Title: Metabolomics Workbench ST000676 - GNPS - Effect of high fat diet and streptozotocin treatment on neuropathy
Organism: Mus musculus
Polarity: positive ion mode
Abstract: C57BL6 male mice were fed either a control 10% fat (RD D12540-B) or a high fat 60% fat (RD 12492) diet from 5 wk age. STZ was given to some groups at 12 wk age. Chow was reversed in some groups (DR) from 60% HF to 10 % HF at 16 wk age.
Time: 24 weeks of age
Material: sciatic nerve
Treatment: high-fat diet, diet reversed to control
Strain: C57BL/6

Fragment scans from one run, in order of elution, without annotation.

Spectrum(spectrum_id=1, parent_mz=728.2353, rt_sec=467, masses=[151.144,263.243,292.309,337.276,339.288,390.274,392.295,462.285,462.302,569.566,587.530,710.563], heights=[1,1,3,5,100,45,5,2,5,3,31,2])

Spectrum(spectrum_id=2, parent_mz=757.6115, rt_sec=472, masses=[339.287,340.290,365.303,366.308,367.320,368.322,390.275,391.278,392.290,393.295,393.330,394.339,418.306,419.310,463.303,615.563,616.573,739.585], heights=[81,71,22,21,52,59,31,24,12,10,5,7,46,49,6,8,100,14])

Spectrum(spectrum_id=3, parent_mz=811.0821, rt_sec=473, masses=[252.268,264.267,265.271,282.278,366.372,444.331,600.607,612.606,613.612,614.621,630.616,631.625,648.627,649.632,790.141,792.668,793.671], heights=[5,29,2,7,1,1,6,36,3,7,86,8,14,1,2,100,18])

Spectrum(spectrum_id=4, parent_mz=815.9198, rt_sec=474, masses=[86.097,124.999,184.072,185.076,186.077,635.617,653.628,797.679,813.086], heights=[2,5,100,48,20,2,2,20,8])

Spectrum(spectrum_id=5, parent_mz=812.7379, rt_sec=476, masses=[264.269,265.272,266.276,282.279,283.283,602.615,612.608,613.611,614.615,616.628,630.619,631.622,632.625,649.632,650.638,792.671,793.674,794.676], heights=[12,11,5,2,2,2,3,6,16,3,9,19,46,3,11,3,4,100])

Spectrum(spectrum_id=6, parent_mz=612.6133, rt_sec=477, masses=[264.267,265.253,313.273,339.289,577.518,595.532], heights=[14,2,58,61,100,11])

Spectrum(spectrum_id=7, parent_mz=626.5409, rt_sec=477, masses=[121.096,123.115,219.219,237.220,239.231,327.255,353.268,355.284,381.299,383.316,409.332,521.457,549.488,607.624,608.613,608.629,609.503,626.532], heights=[1,1,1,2,1,2,30,21,17,11,1,31,13,1,3,1,2,100])

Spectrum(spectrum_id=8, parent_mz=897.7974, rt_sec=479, masses=[88.114,184.073,219.175,612.599,612.620,619.523,630.618,648.614,648.629,712.634,792.643,792.680,810.680,814.683,837.660,837.689,838.626,839.697], heights=[2,15,2,1,3,2,11,1,1,21,7,20,16,3,2,1,2,100])

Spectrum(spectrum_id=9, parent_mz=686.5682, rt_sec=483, masses=[279.176,293.224,311.235,341.304,342.015,343.021,355.059,357.071,385.266,391.287,429.088,430.081,430.099,431.087,651.529,669.536,669.557,686.577], heights=[5,8,8,73,6,15,9,7,12,7,11,6,8,30,29,14,13,100])

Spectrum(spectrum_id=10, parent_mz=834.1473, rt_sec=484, masses=[184.069,490.366,608.626,648.638,653.631,653.647,671.655,775.630,798.702,816.679,816.742,817.674,831.001], heights=[53,21,23,79,48,72,24,65,26,100,20,40,47])

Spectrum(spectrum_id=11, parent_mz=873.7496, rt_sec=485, masses=[184.071,624.634,687.620,687.644,688.630,689.649,786.675,815.697,856.707], heights=[12,2,3,1,45,1,2,100,1])

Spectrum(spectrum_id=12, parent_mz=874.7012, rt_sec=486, masses=[184.073,689.643,816.647], heights=[9,44,100])

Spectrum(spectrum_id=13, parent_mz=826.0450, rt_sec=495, masses=[184.074,262.251,263.256,264.268,276.269,277.271,615.626,626.626,627.628,629.643,644.633,645.637,663.653,685.606,766.600,807.689,808.683], heights=[2,12,6,1,2,2,2,1,10,2,4,36,4,1,2,100,2])

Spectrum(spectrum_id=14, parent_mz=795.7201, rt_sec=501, masses=[252.268,253.272,264.268,265.272,282.279,283.280,369.392,603.627,614.624,615.627,616.638,617.641,632.630,633.637,793.145], heights=[11,6,98,69,11,7,5,13,19,100,5,29,9,52,14])

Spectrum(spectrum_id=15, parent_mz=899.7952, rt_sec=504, masses=[88.113,184.073,264.269,614.602,614.639,632.633,650.648,714.658,780.612,794.682,812.694,816.695,839.681,839.716,841.691,841.725,899.798], heights=[3,1,3,1,2,16,3,2,1,52,26,1,2,1,2,4,100])

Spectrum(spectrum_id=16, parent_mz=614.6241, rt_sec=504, masses=[264.269,267.267,285.273,313.272,327.288,341.303,579.530,597.540,597.571,612.671,614.622], heights=[77,1,1,33,6,39,86,5,1,1,100])

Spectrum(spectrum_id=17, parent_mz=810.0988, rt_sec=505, masses=[184.073,264.266,390.279,392.294,418.353,419.350,421.356,421.381,448.349,626.599,629.597,630.607,630.643,669.617,669.653,791.685,792.653,792.690], heights=[23,30,24,62,20,100,46,32,24,43,22,63,16,45,42,17,96,94])

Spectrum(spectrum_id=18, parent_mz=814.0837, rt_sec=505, masses=[184.074,252.269,253.272,264.269,265.273,282.280,283.284,603.627,614.624,615.627,617.643,632.635,633.637,634.640,650.645,651.649,795.689,796.692], heights=[7,3,2,21,15,4,3,4,4,25,4,14,68,2,2,11,100,5])

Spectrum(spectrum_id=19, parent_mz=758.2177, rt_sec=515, masses=[184.076,207.030,281.049,326.953,339.293,341.013,355.070,367.326,369.346,392.278,415.031,420.318,420.344,429.089,503.078,503.102,617.578,758.227], heights=[7,2,13,2,12,7,7,6,3,3,3,2,2,5,2,7,4,100])

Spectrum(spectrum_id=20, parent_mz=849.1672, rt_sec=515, masses=[184.074,185.076,186.079,187.081,504.353,661.605,662.643,790.623,845.676,845.714,846.689,849.162], heights=[65,26,25,10,6,8,6,12,46,11,15,100])

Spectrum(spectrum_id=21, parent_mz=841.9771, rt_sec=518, masses=[184.072,658.626,660.662,661.666,678.672,679.678,782.623,816.701,823.714,837.682,838.678,839.030,839.698], heights=[100,3,7,44,10,73,12,3,9,6,7,3,6])

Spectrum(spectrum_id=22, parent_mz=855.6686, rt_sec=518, masses=[184.073,661.601,683.595,713.645,714.644,796.591,807.588,844.677,845.681,855.670], heights=[9,1,4,4,48,1,7,68,3,100])

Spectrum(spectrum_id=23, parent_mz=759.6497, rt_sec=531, masses=[184.074,185.075,339.285,340.293,367.322,409.324,420.320,421.327,605.544,618.592,741.611,741.654,757.195], heights=[100,6,7,8,4,3,7,4,18,8,4,3,3])

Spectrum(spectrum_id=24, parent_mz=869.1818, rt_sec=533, masses=[184.073,661.617,663.618,683.577,684.590,685.593,807.580,809.583,809.613,810.601,825.577,833.590,834.609,844.677,845.679,866.658,867.668,869.178], heights=[75,4,5,5,13,21,5,20,18,4,4,7,8,80,71,100,79,81])

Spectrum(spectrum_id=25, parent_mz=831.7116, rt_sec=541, masses=[184.073,689.646,690.646], heights=[2,12,100])

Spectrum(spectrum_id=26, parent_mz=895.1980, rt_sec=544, masses=[146.981,184.073,689.638,690.651,711.624,712.626,835.619,836.616,895.196], heights=[9,5,27,4,77,18,100,38,33])

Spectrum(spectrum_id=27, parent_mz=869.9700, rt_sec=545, masses=[146.981,184.072,664.632,684.600,685.614,686.617,810.607,835.624,844.680,845.684,859.705,865.734,866.645,866.679,867.676], heights=[5,100,10,7,7,20,34,5,40,14,5,5,20,30,10])

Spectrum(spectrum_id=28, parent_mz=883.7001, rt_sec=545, masses=[184.072,689.642,711.629,835.616,872.710,873.714,883.699], heights=[9,2,6,11,100,6,28])

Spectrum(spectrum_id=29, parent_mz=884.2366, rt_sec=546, masses=[184.072,504.343,689.645,690.639,711.625,712.628,835.619,836.623,872.710,873.714,874.724], heights=[15,1,1,1,6,5,10,8,100,92,3])

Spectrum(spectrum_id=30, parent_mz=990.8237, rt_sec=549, masses=[184.073,262.253,264.268,427.305,528.517,530.531,546.523,548.540,564.536,872.705,873.715,875.718,972.824,990.833], heights=[2,1,2,1,1,1,5,3,1,43,5,1,32,100])

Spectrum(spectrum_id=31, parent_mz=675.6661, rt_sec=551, masses=[360.352,640.629,658.637,675.664], heights=[17,100,3,14])

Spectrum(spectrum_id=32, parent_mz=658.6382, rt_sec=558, masses=[360.351,640.629,658.643], heights=[16,100,16])

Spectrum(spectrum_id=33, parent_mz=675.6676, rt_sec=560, masses=[360.352,640.628,658.638,675.666], heights=[15,100,2,13])

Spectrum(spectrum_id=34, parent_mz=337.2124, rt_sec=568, masses=[59.062,254.149,279.091,279.119,337.211], heights=[100,2,7,1,69])

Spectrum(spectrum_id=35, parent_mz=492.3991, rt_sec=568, masses=[60.082,88.120,102.128,149.020,321.218,462.846,474.285,474.334,475.482,492.402], heights=[5,2,100,4,9,27,3,6,10,63])

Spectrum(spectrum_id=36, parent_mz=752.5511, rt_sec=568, masses=[164.008,314.278,340.294,361.270,389.299,452.382,453.390,479.388,479.412,550.487,572.537,577.548,578.528,579.521,589.548,611.541,709.509,752.558], heights=[1,1,1,4,2,3,1,1,1,2,1,1,3,5,2,3,11,100])

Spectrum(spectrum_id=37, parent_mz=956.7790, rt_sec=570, masses=[184.073,872.715,873.712,896.671,896.703,898.727,939.618], heights=[4,2,10,4,2,100,1])

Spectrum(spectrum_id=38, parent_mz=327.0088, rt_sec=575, masses=[80.971,88.110,98.985,146.923,151.053,152.062,153.065,155.085,168.067,174.995,215.029,250.996,251.053,295.239,309.234,310.200,310.244,327.007], heights=[3,10,100,2,9,12,21,12,7,73,43,63,9,3,27,3,13,48])

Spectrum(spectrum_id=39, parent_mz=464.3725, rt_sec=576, masses=[74.098,88.112,171.141,292.307,343.017,429.076,446.309,447.120,447.416,462.848], heights=[100,8,5,4,35,13,18,69,40,5])

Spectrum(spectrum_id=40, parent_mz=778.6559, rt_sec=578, masses=[221.050,461.295,473.323,479.410,481.418,505.422,507.439,519.444,523.476,533.447,535.469,547.471,561.487,575.502,605.548,743.611,760.755,761.634], heights=[14,9,18,45,11,19,100,15,8,12,20,27,9,47,9,97,9,19])

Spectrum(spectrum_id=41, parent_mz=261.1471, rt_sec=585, masses=[98.977,140.003,141.000,141.041,159.001,160.002,160.039,201.058,225.104,226.142], heights=[100,41,45,19,20,20,44,23,8,16])

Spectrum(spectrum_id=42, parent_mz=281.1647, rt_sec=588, masses=[57.071,93.033,94.037,121.029,122.032,123.033,149.022,150.025,151.028,205.084,206.088,207.090,281.165], heights=[1,2,1,4,2,3,57,63,100,3,8,19,24])

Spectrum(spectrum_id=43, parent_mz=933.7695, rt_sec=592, masses=[59.064,184.075,573.493,603.518,603.543,604.534,632.535,633.551,634.549,647.488,846.687,846.733,851.698,873.634,873.680,874.631,875.720,916.825], heights=[12,9,16,7,12,39,7,49,93,6,57,7,11,45,9,15,100,8])

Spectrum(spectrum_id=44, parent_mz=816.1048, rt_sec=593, masses=[124.999,184.073,185.075,543.432,549.485,635.623,797.674,797.701,813.134], heights=[2,100,4,2,2,2,3,3,2])

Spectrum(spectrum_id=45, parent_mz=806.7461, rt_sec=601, masses=[221.189,313.274,507.440,509.456,519.442,521.454,533.456,535.472,547.472,549.488,551.503,561.487,563.499,575.504,577.518,589.518,603.536,789.698], heights=[6,14,26,41,6,36,96,100,73,31,98,61,20,20,6,9,4,7])

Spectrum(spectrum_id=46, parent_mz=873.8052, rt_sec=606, masses=[184.073,185.076,550.489,551.493,552.499,573.487,574.490,575.502,576.505,578.521,599.500,600.505,601.518,602.521,604.539,838.735,856.745,870.947], heights=[62,12,5,7,4,53,95,56,100,4,15,25,50,99,8,6,53,10])

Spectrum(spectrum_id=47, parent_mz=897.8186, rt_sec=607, masses=[550.491,573.488,574.492,575.505,576.508,597.489,598.492,599.505,600.507,601.519,602.522,623.506,624.508,625.519,626.523,862.739,880.748,894.904], heights=[6,5,10,20,33,36,64,52,87,36,67,5,12,10,21,13,100,7])

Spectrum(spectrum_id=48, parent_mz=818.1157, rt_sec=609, masses=[184.072,185.074,185.104,521.450,523.459,545.448,547.454,547.475,573.484,575.498,633.580,633.612,730.555,731.618,760.587,760.612,799.678,801.671], heights=[100,15,2,7,3,8,4,15,13,2,17,4,4,9,2,3,5,2])

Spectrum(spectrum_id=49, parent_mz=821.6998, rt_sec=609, masses=[237.220,263.237,521.455,522.458,523.470,524.473,547.470,548.473,549.484,550.488,575.501,576.504,577.517,578.520,603.530,604.536,804.714,819.122], heights=[5,4,35,50,38,53,73,91,84,100,51,78,11,24,3,9,17,6])

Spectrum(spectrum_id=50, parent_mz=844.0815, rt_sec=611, masses=[184.074,185.078,545.447,547.478,549.481,571.471,573.469,573.495,575.506,577.504,601.520,659.594,689.625,827.665,840.962,841.981], heights=[100,4,3,4,3,1,4,9,4,2,2,17,3,2,1,1])

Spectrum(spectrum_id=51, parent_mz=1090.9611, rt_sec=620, masses=[264.267,427.309,577.524,616.614,628.635,632.627,634.617,644.642,646.651,662.658,664.646,806.688,808.714,822.751,1072.942,1073.955,1073.993,1090.957], heights=[3,1,1,1,2,1,1,1,12,1,1,1,1,2,41,3,1,100])

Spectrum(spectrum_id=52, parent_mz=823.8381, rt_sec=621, masses=[237.221,239.236,240.240,313.273,314.277,521.454,522.459,523.471,524.474,548.738,549.485,550.489,551.500,552.504,577.517,578.520,806.731,821.131], heights=[3,5,2,3,2,2,3,31,43,2,78,100,49,64,32,53,8,5])

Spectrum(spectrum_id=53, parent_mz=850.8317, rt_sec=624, masses=[263.236,264.240,548.473,549.486,550.489,551.493,552.505,553.508,575.502,576.504,577.508,578.520,579.523,603.534,604.537,605.541,833.749,848.059], heights=[3,2,3,26,60,66,43,42,45,95,100,60,62,3,10,13,12,5])

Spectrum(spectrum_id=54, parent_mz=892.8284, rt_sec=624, masses=[59.062,88.112,184.068,552.500,575.507,576.511,577.504,577.533,578.525,709.613,827.665,832.731,832.760,857.692,857.724,875.747,890.001,892.820], heights=[1,12,1,1,2,3,1,2,1,1,2,2,1,1,1,1,1,100])

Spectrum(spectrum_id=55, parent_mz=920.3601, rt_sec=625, masses=[88.113,612.886,613.889,614.894,615.896,616.903,920.358], heights=[2,1,18,45,52,2,100])

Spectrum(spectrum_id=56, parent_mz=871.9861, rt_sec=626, masses=[184.072,185.077,573.474,574.482,575.491,576.514,577.512,599.498,600.505,601.512,686.600,686.633,687.634,868.904,869.897], heights=[100,5,4,5,4,3,4,3,3,7,5,3,7,3,5])

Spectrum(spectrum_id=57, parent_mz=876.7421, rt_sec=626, masses=[263.237,264.240,265.250,266.255,574.491,575.501,576.505,577.509,578.520,579.523,601.518,602.521,603.524,604.537,605.540,841.752,859.764,873.991], heights=[5,5,4,3,5,53,96,100,79,74,37,89,93,35,39,8,44,7])

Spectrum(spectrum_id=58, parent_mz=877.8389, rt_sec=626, masses=[263.237,264.240,265.248,575.502,576.505,577.510,578.516,579.524,580.528,601.517,602.521,603.525,604.529,605.542,606.543,842.753,860.769,874.988], heights=[2,2,2,16,57,100,99,65,49,10,42,81,75,21,17,4,28,5])

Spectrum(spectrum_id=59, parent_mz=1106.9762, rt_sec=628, masses=[264.269,576.571,594.581,604.601,606.622,622.610,624.633,632.630,634.650,650.642,652.660,660.670,662.678,678.661,678.688,680.688,1088.980,1106.983], heights=[2,1,2,2,1,2,3,3,1,3,3,1,3,1,1,11,19,100])

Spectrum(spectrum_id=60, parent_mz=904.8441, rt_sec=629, masses=[59.063,340.290,578.518,579.520,580.528,601.512,602.518,603.527,604.531,605.536,606.542,607.545,629.540,630.545,631.553,869.772,887.787,901.924], heights=[2,2,3,4,2,10,29,66,100,96,39,27,2,4,4,4,35,4])

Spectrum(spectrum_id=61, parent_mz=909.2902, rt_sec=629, masses=[601.513,603.526,604.526,604.833,605.827,605.852,606.547,606.849,607.853,608.864,609.865,610.858,611.873,625.498,626.498,627.533,891.778,909.292], heights=[5,8,4,9,4,10,4,14,14,16,12,5,4,4,4,17,6,100])

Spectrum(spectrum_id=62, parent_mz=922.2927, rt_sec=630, masses=[88.113,184.075,577.520,614.890,615.896,616.875,616.901,617.919,623.483,625.509,633.852,649.505,739.671,863.636,905.751,919.791,922.301], heights=[2,1,1,2,2,1,3,2,1,1,1,1,1,2,1,1,100])

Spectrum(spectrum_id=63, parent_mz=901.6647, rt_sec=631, masses=[339.290,552.506,576.507,577.518,578.522,599.503,600.506,601.518,602.521,603.534,604.537,605.551,606.552,627.534,628.539,866.769,884.779,898.925], heights=[5,6,6,14,23,18,34,78,100,56,76,7,14,13,30,11,64,6])

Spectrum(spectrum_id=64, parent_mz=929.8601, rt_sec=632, masses=[184.072,579.526,601.511,602.517,603.526,604.535,605.540,606.544,627.531,628.537,629.543,630.548,631.556,632.559,655.557,656.560,894.790,912.801], heights=[13,14,14,22,30,48,31,25,10,39,83,97,28,28,11,10,11,100])

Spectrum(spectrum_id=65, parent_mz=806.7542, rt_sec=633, masses=[184.072,415.334,417.331,507.459,509.486,533.490,535.510,547.464,549.492,561.516,563.539,626.597,626.619,644.590,665.575,691.646,691.697,789.730], heights=[96,11,22,43,100,47,55,14,31,54,54,21,15,10,11,18,11,15])

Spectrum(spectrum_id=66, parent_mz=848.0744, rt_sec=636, masses=[184.072,547.470,548.479,549.491,550.471,550.489,551.504,573.495,574.486,575.500,576.482,576.503,577.514,602.511,603.530,662.617,760.552,760.589], heights=[36,15,25,55,9,33,32,17,46,100,22,68,55,13,15,47,9,19])

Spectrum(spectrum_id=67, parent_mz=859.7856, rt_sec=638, masses=[184.073,185.076,265.250,313.274,562.512,575.505,577.518,579.529,601.514,602.513,603.533,605.541,605.560,841.769], heights=[12,2,2,2,2,11,100,9,3,2,64,2,4,5])

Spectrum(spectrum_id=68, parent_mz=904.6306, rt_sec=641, masses=[265.252,576.506,577.513,578.521,579.523,601.518,602.522,603.530,604.537,605.541,606.553,607.556,630.553,631.559,869.785,886.793,887.798,901.927], heights=[3,4,6,4,3,14,43,72,100,90,38,36,7,9,3,3,25,4])

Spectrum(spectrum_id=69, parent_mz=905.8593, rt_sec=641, masses=[576.507,577.510,578.517,579.525,601.514,602.521,603.528,604.534,605.540,606.545,607.556,608.558,630.551,631.555,632.560,870.793,888.800,902.934], heights=[2,4,5,3,4,19,47,82,100,95,28,23,2,6,8,2,20,4])

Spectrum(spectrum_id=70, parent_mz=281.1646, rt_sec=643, masses=[65.038,93.033,95.036,121.028,122.032,123.033,149.023,150.027,151.028,205.084,206.090,207.092,281.164], heights=[1,1,1,5,3,2,57,82,100,5,8,18,23])

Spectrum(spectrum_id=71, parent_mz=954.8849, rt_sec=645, masses=[315.268,317.282,339.287,577.515,599.501,601.519,603.534,605.547,627.533,629.549,631.562,653.548,655.564,657.579,659.597,681.582,919.806,937.823], heights=[5,4,6,14,10,6,46,46,27,14,24,37,100,26,4,16,9,84])

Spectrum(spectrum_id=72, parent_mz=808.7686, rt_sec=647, masses=[184.073,264.271,417.345,509.492,535.472,535.505,537.492,537.512,537.539,549.494,551.511,563.533,625.521,628.600,749.505,790.637,790.665,808.770], heights=[55,60,16,32,21,99,31,56,28,38,36,43,20,58,27,73,100,49])

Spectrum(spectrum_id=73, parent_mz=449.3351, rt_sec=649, masses=[59.062,102.124,103.127,449.336], heights=[43,1,1,100])

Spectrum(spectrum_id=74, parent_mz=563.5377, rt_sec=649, masses=[71.088,285.158,285.169,339.292,563.530], heights=[1,10,8,12,100])
